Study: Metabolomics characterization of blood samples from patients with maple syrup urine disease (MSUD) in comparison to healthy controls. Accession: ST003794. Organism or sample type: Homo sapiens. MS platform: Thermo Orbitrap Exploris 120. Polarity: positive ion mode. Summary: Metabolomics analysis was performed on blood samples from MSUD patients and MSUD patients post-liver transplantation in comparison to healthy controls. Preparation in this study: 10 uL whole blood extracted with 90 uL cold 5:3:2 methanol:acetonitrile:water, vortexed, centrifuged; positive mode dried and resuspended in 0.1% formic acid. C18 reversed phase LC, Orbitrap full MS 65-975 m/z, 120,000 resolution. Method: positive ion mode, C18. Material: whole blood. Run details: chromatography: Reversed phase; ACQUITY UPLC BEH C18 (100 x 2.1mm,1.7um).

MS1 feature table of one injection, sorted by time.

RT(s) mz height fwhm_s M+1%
457 206.114 2.9e6 8 -
457 124.061 2.7e6 11 -
457 352.251 2.7e6 13 -
457 213.096 2.7e6 6 -
457 198.061 2.4e6 6 -
457 203.149 2.4e6 4 -
457 93.052 2.0e6 2 -
457 182.963 1.3e7 4 -
457 299.945 1.3e7 5 -
457 91.045 1.1e7 8 -
457 244.021 9.7e6 4 -
457 101.045 8.1e6 5 -
457 268.948 5.9e6 3 -
457 249.154 5.9e6 8 -
457 200.973 5.8e6 6 -
457 149.048 5.4e6 6 -
457 320.973 5.4e6 3 -
457 351.256 5.2e6 12 -
457 179.113 5.2e6 6 -
457 318.976 5.0e6 5 -
457 360.002 4.9e6 4 -
457 200.062 4.8e6 4 -
457 194.059 4.6e6 7 -
457 337.969 4.5e6 3 -
457 183.964 4.0e6 4 -
457 362.000 4.0e6 3 -
457 184.960 4.0e6 5 -
457 257.052 3.5e6 3 -
457 95.543 3.4e6 6 -
457 385.930 3.0e6 2 -
457 327.940 2.6e6 5 -
457 200.082 2.4e6 3 -
457 458.884 1.9e6 3 -
457 270.945 1.8e6 3 -
458 425.951 1.1e7 2 -
458 288.041 1.1e7 4 -
458 71.030 9.6e6 6 -
458 218.983 9.2e6 5 -
458 245.017 9.0e6 4 -
458 140.526 8.6e6 4 -
458 329.005 8.1e6 4 -
458 256.051 8.0e6 6 -
458 415.922 8.0e6 3 -
458 432.956 7.7e6 4 46
458 424.955 6.8e6 3 -
458 269.010 6.5e6 4 -
458 442.985 6.4e6 3 -
458 114.559 6.1e6 10 -
458 228.056 5.4e6 5 -
458 300.946 5.4e6 5 -
458 157.071 5.3e6 7 -
458 115.012 5.1e6 11 -
458 240.953 4.4e6 5 -
458 398.026 4.2e6 2 -
458 104.049 3.9e6 9 -
458 181.031 3.8e6 6 -
458 524.291 3.7e6 5 -
458 281.979 3.5e6 4 -
458 177.097 3.3e6 9 -
458 488.877 2.9e6 3 -
458 286.958 2.9e6 3 -
458 75.033 2.7e6 7 -
458 156.038 2.5e6 5 -
458 175.069 2.4e6 3 -
458 203.161 2.3e6 8 -
458 486.878 2.1e6 2 -
458 462.218 2.0e6 5 -
458 247.087 1.8e6 3 -
458 423.954 1.4e7 3 -
458 198.085 1.3e7 10 -
458 184.098 1.2e7 8 -
458 102.553 1.2e7 8 -
458 301.942 1.1e7 4 28
458 154.036 9.7e6 7 -
458 99.029 9.5e6 7 -
458 221.159 8.6e6 8 -
458 232.121 8.4e6 7 -
458 139.028 7.8e6 6 -
458 207.107 7.3e6 6 -
458 237.020 7.2e6 6 -
458 225.144 6.7e6 9 -
458 131.037 6.1e6 6 -
458 444.983 5.2e6 2 -
458 416.924 4.8e6 5 -
458 209.025 4.8e6 5 -
458 414.926 3.7e6 4 -
458 331.002 3.6e6 2 -
458 163.100 3.6e6 9 -
458 244.175 3.6e6 10 -
458 275.082 3.1e6 7 -
458 124.037 3.0e6 6 -
458 131.521 2.8e6 4 -
458 319.977 2.2e6 3 -
458 154.030 2.0e6 3 -
459 190.098 1.3e7 6 17
459 143.075 1.2e7 6 -
459 160.551 8.2e6 4 -
459 92.542 7.4e6 5 -
459 113.076 6.4e6 9 -
459 119.055 6.3e6 12 -
